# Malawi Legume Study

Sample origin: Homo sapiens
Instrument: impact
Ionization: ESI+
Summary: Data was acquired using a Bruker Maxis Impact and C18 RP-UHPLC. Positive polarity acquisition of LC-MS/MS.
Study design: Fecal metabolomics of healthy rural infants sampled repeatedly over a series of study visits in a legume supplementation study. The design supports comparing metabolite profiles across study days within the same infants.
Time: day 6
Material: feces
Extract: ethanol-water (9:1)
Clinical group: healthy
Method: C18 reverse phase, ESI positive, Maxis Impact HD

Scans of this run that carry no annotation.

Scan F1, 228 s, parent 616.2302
S (over 25%) | 228.9123 245.9361 246.9160 247.9275 248.9193 250.9127 269.9380 285.9515 287.9460 289.9384 309.9519 311.9420 329.9592 331.9541 351.9575 373.9569 393.9703 413.9802 455.9901 468.2472 475.9910 477.9922 540.0021 558.0073
M (5 to 25%) | 168.0026 185.9485 212.9102 225.9317 243.9403 244.9244 256.0624 267.9458 274.9312 349.9649 391.9724 457.9831

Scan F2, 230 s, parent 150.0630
S (over 25%) | 105.0337 150.0604
M (5 to 25%) | 85.0206 107.9623 124.0282 128.0213 130.0842

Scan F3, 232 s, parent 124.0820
S (over 25%) | 79.0549 80.0528 83.0620

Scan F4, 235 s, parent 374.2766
S (over 25%) | 355.2626 356.2661
M (5 to 25%) | 145.1008 159.1167 213.1641 245.1509 247.1670 374.2771
W (up to 5%) | 199.1476

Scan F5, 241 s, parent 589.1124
S (over 25%) | 177.1132 343.1635
M (5 to 25%) | 89.0573 102.0679 115.0736 124.0767 133.0836 154.9402 159.1169 164.1055 175.0964 196.0898 206.7697 210.1160 211.1265 215.1176 225.1351 235.7735 254.2063 293.1640 302.9408 337.1501 338.1188 355.2667 365.1233 399.0638 407.0571 463.2291 466.2459 477.7824 488.9898 500.1104 558.0130 564.4789 586.0125 587.5479

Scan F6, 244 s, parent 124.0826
S (over 25%) | 83.0626 84.0329 91.9502 95.0842 105.0311

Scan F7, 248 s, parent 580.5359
S (over 25%) | 89.0608 124.0815 133.0851 166.0887 168.1059 177.1103 188.1071 254.1335 324.1802
M (5 to 25%) | 102.0644 107.0732 117.0903 134.0833 144.0745 146.1018 175.0854 199.1205 226.1285 232.1363 233.0664 240.0088 258.1513 265.1663 279.1704 281.9200 283.1713 297.1472 309.1761 324.2093 337.0947 344.8843 449.2065 503.3323 567.2957 569.3227 578.4035

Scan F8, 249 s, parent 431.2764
S (over 25%) | 431.2712
M (5 to 25%) | 149.1293 179.0026 202.0750 215.0272 215.9867 268.9168 273.0824 285.9928 289.0016 303.1332 306.1183 306.1995 307.0788 308.1424 323.7204 356.6812 357.6669 377.0038 379.0486 380.1614 409.0473 414.2870 429.1992 429.3232
W (up to 5%) | 87.0460 107.0823 148.0473 199.1530 223.0986 233.0352 235.1288 304.0876 354.1666 407.0514 425.0513

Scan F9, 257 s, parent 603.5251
S (over 25%) | 89.0593 124.0805 133.0853 144.0767 146.0941 166.0896 177.1115 188.1020 221.1383 232.1263 254.1414
M (5 to 25%) | 87.0424 102.0673 117.0918 134.0895 146.0697 168.1082 178.1158 210.1148 219.1194 235.7936 243.1514 251.0799 251.8131 253.1313 259.8883 265.1458 276.1610 279.8160 299.1392 325.6810 330.2030 344.3896 481.2585 525.2819 591.6672

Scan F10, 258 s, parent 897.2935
S (over 25%) | 87.0443 89.0577 133.0849 177.1114 199.1202 265.1679
M (5 to 25%) | 102.0658 131.0709 146.0935 149.0896 155.0918 159.1014 164.1065 168.1028 175.0927 188.0997 190.1144 223.1402 243.1395 249.0942 258.7970 309.1902 361.7266 418.3740 516.3115 547.5245 714.4126 769.0211 846.6179 865.5765 871.5494 890.7094 893.5836 894.5214 894.7720 895.7499

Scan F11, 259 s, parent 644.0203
S (over 25%) | 89.0593 102.0670 124.0798 133.0845 144.0747 166.0883 177.1111 188.1016
M (5 to 25%) | 80.0550 117.0907 134.0882 146.0926 164.1067 168.1038 175.0915 190.1190 199.1249 210.1131 221.1140 221.1331 232.1275 235.7895 243.1573 254.1405 265.1412 276.1582 291.1515 298.1683 320.1799 353.1893 613.3367 641.8546 642.0411 642.2039 642.3646 642.5193

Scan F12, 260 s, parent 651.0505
S (over 25%) | 89.0589 133.0837 177.1089 337.1007
M (5 to 25%) | 102.0668 117.0904 124.0790 144.0743 146.0921 155.0976 166.0889 168.1040 188.0995 210.1137 221.1369 232.1262 265.1623 309.1827 338.1045 339.1067

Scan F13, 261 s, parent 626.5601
S (over 25%) | 89.0593 133.0845 623.0251 624.0294
M (5 to 25%) | 80.0536 102.0658 124.0783 146.0918 155.0964 168.1030 177.1099 221.1334 245.9347 246.9216 541.0050 622.0178 622.9663
W (up to 5%) | 87.0445 199.1258 269.9312 287.9417 289.9353 331.9519

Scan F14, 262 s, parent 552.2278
S (over 25%) | 80.0524 89.0581 102.0645 133.0846 155.0994 413.2345
M (5 to 25%) | 85.0252 124.0815 126.0405 134.0874 137.0585 144.0791 146.0908 168.1054 175.0948 177.1116 178.1177 190.1167 219.1080 221.1309 239.0965 250.9889 254.1419 255.2189 287.1663 309.1902 337.0964 349.1787 362.1550 396.2237 427.4633 493.1912 511.2092 526.2898 529.2094 534.2727

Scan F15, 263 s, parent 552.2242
S (over 25%) | 89.0607 133.0839 177.1145 395.2300 413.2266 511.1979 529.2104 530.2164
M (5 to 25%) | 102.0629 121.0967 124.0383 144.0775 146.0906 147.9460 155.0957 166.0844 175.0865 188.1012 192.9655 204.1049 204.7618 221.1361 291.0948 303.1591 361.0647 365.1297 372.6962 382.3577 443.9883 482.0866 493.1835 509.5734 511.3012 512.2624 528.0594 534.3071

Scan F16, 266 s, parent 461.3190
S (over 25%) | 461.3185
M (5 to 25%) | 89.0867 99.0429 127.0390 130.0330 136.0755 146.0558 161.1173 179.0136 187.1497 204.0764 219.0480 250.1154 255.9556 265.1046 269.0903 276.2149 288.9966 299.9754 323.7439 337.0875 338.0996 343.1864 345.1803 363.1664 373.8278 375.0522 384.2350 389.0501 400.1460 409.2752 409.7904 425.6556 426.0945 459.0292 459.3201

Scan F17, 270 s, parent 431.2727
S (over 25%) | 431.2721
M (5 to 25%) | 429.2552
W (up to 5%) | 105.0421 107.0873 110.0679 123.1132 159.0633 166.0897 169.9757 173.1354 177.7961 195.0235 203.0856 215.1758 233.1696 236.0341 239.1744 247.1392 249.1268 273.1841 277.1969 281.1914 289.1429 302.9416 312.9565 343.0294 354.6833 358.1472 362.0205 371.0307 372.2644 411.2489 413.1027 419.1226 428.7673 429.1829

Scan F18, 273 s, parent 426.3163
S (over 25%) | 355.2598 373.2693
M (5 to 25%) | 145.0977 213.1645 227.1769 356.2642 374.2711 426.3158
W (up to 5%) | 135.1145 199.1422 354.1599 375.2733

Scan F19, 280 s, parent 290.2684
S (over 25%) | 242.2458 290.2655
M (5 to 25%) | 122.0878 141.0041 145.0522 151.1104 159.0103 166.0921 175.1374 177.1228 207.0924 210.2164 220.1289 222.0931 232.1432 243.2487 257.0910 271.1296 284.8627
W (up to 5%) | 103.9625 137.0972 174.1325 266.9624

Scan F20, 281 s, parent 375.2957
S (over 25%) | 355.2628 357.2789
M (5 to 25%) | 105.0236 112.0794 117.0589 121.1013 127.1159 149.0574 149.1252 159.1152 161.1340 167.1058 175.1469 177.1731 179.1037 193.1171 195.1334 197.1354 203.1828 215.1894 227.1618 229.1951 231.1688 248.1683 256.9875 261.1799 273.1861 301.2145 313.2238 315.1367 356.2627 357.2009 358.2838 359.2823 359.7176 373.2654

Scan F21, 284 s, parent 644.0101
S (over 25%) | 644.0055
M (5 to 25%) | 123.0391 162.1136 169.0930 181.0372 224.0672 240.0577 297.9810 303.0079 317.1642 325.9416 327.0480 334.1109 339.1107 359.0948 364.1906 373.2213 379.1249 393.2434 398.7360 418.1012 451.1398 485.1683 500.2700 581.8389 582.0896 583.0527 584.5439 596.3290 601.3978 612.4366 614.7682 625.0248 634.5449 641.3257 642.3519

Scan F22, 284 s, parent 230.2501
S (over 25%) | 230.2481
M (5 to 25%) | 136.0073 149.0722 154.0232 159.1101 172.9468 184.0754 187.0973 189.1145 191.0842 208.9332 216.0236 227.0144
W (up to 5%) | 224.8963

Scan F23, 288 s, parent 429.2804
S (over 25%) | 429.2817
M (5 to 25%) | 83.0841 106.0321 139.1472 158.0855 182.1108 185.1207 210.9144 222.0871 241.9588 250.1791 258.0263 265.0290 291.1939 293.8344 295.1352 305.0683 319.2501 326.9697 328.2670 331.9557 335.0416 381.1567 381.9062 384.8643 409.0502 410.2685 410.7792 413.3092 419.0354 423.8104 427.2957 427.5179

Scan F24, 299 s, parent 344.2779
S (over 25%) | 85.0303 163.0741 344.2751
M (5 to 25%) | 89.0601 105.0339 107.0495 141.0137 164.0773 168.0347 182.9888 215.0058 239.1664 258.0630 271.2510 274.9093 278.9005 280.2183 280.9291 285.2094 286.2259 287.1731 296.1766 303.0198 308.2385 319.1171 325.1375
W (up to 5%) | 134.0773 185.0004 195.0229 196.0060 224.9947 262.8922 267.0609 275.9231 278.2263 283.1692

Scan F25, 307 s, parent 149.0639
S (over 25%) | 105.0326
M (5 to 25%) | 74.9749 77.0388 130.0880 132.0570 134.0432 146.0260

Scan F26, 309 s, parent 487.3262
S (over 25%) | 487.3289
M (5 to 25%) | 133.9588 152.1152 162.0602 162.1561 207.0457 213.0601 232.0731 268.9836 280.0385 291.0817 306.0202 308.0740 313.2750 323.1986 324.1935 328.6691 353.1906 357.2310 371.0668 373.1354 373.8631 382.0061 407.0579 407.8605 409.2391 412.1126 425.1401 428.2104 439.1232 447.1094 447.2275 465.2167 469.3129 484.3405 485.1837

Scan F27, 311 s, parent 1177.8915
S (over 25%) | 357.2802 785.5956
M (5 to 25%) | 358.2834 375.2894 786.6010
W (up to 5%) | 787.6030

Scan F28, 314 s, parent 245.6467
S (over 25%) | 107.0894 178.0981 225.1356 234.1410
M (5 to 25%) | 93.0604 105.0700 109.1013 119.0884 124.0886 131.0830 133.1047 137.1344 148.1230 161.0839 163.0666 187.0453 188.1117 189.1628 190.0926 193.0484 200.0288 216.1210 225.1109 227.2168 229.1586 234.0946 235.1408 237.1378 243.1475 244.1105

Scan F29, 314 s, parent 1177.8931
S (over 25%) | 357.2805 358.2840 785.5978
M (5 to 25%) | 339.2693 375.2909 786.6014 787.6039

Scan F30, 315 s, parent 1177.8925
S (over 25%) | 357.2804 358.2841 785.5974
M (5 to 25%) | 339.2700 375.2908 786.6020 787.6040

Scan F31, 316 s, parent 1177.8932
S (over 25%) | 357.2801 358.2835 785.5993 786.6014
M (5 to 25%) | 359.2865 375.2916 787.6038
W (up to 5%) | 339.2711

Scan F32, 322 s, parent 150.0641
S (over 25%) | 105.0343 106.0377 150.0647
M (5 to 25%) | 108.9620 139.0117

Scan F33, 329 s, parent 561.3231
S (over 25%) | 561.3250
M (5 to 25%) | 81.0703 117.0875 134.1004 140.9996 151.1126 169.0316 175.0275 200.1076 202.0170 220.9545 248.9214 262.0092 273.1049 305.1382 329.2470 337.1013 353.1351 367.8412 373.0691 381.2568 383.0218 393.1550 394.1335 396.9173 413.2601 425.0234 430.0309 442.8144 466.1217 512.1188 517.5925 531.2589 534.1152 542.9669 544.3324

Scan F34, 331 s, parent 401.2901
S (over 25%) | 401.2913
M (5 to 25%) | 105.0334 105.0699 127.0317 133.9697 136.0110 180.1109 183.1249 211.9376 215.0204 243.1232 246.9608 274.0338 292.0946 299.0820 317.1488 322.2719 339.1051 339.1609 349.1864 383.3340 384.3401 399.0067 399.2914 399.3160
W (up to 5%) | 109.0281 150.1365 160.9918 172.9403 190.1735 197.0090 225.0317 381.9750 382.0191 383.2757 399.2206

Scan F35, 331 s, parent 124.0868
S (over 25%) | 124.0863
W (up to 5%) | 83.0613

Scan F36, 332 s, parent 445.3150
S (over 25%) | 445.3150
M (5 to 25%) | 128.9437 130.0505 139.0742 151.0755 171.0341 182.0239 182.0790 190.0885 216.9218 220.0301 249.0095 257.1342 270.2675 272.9907 274.0445 282.0161 330.1778 335.0530 339.0677 348.1540 352.0016 370.0105 382.2225 401.1953 410.3275 422.0053 426.1490 431.6948 437.2005 443.1065 443.2181 443.3383

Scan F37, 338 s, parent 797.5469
S (over 25%) | 761.5311 795.5482
M (5 to 25%) | 176.0138 188.1788 214.0643 230.1362 266.2918 317.0499 337.0995 340.8538 353.2494 356.2658 360.6505 371.1266 371.2542 373.2735 377.1633 444.1077 453.1409 470.0990 484.3877 489.7209 527.0823 538.5421 545.9947 623.7330 636.9836 666.1795 713.0072 725.5306 727.5281 743.5150 744.5319 762.5469 766.0173 795.4564

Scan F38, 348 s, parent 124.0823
S (over 25%) | 124.0867
M (5 to 25%) | 123.0903
W (up to 5%) | 123.0462 124.0559

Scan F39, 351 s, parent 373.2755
S (over 25%) | 85.0298 144.1050 149.0606 190.9855 201.0014 255.2365 276.8973 282.2903 296.9958 339.0036 339.0398 355.2558 359.0228 371.2704 373.2735
M (5 to 25%) | 91.0543 97.0650 120.0819 133.1055 137.1006 137.1301 167.1066 171.0986 193.1893 211.2021 269.0806 271.9399 308.9392 313.2392 327.0178 347.9828 357.2619 370.9843

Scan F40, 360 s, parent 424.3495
S (over 25%) | 83.0834 85.0316 97.1024 115.9595 152.9917 159.0072 180.1010 180.9853 187.0162 199.0064 218.0394 225.0453 226.0251 227.0221 238.0061 247.1182 249.1792 252.2684 253.1916 271.0595 282.1825 287.1367 301.8475 330.9624 337.0161 341.1742 341.2466 355.2075 359.1964 366.2707 368.3830 371.1453 373.2285 394.1694 408.2465 422.3244
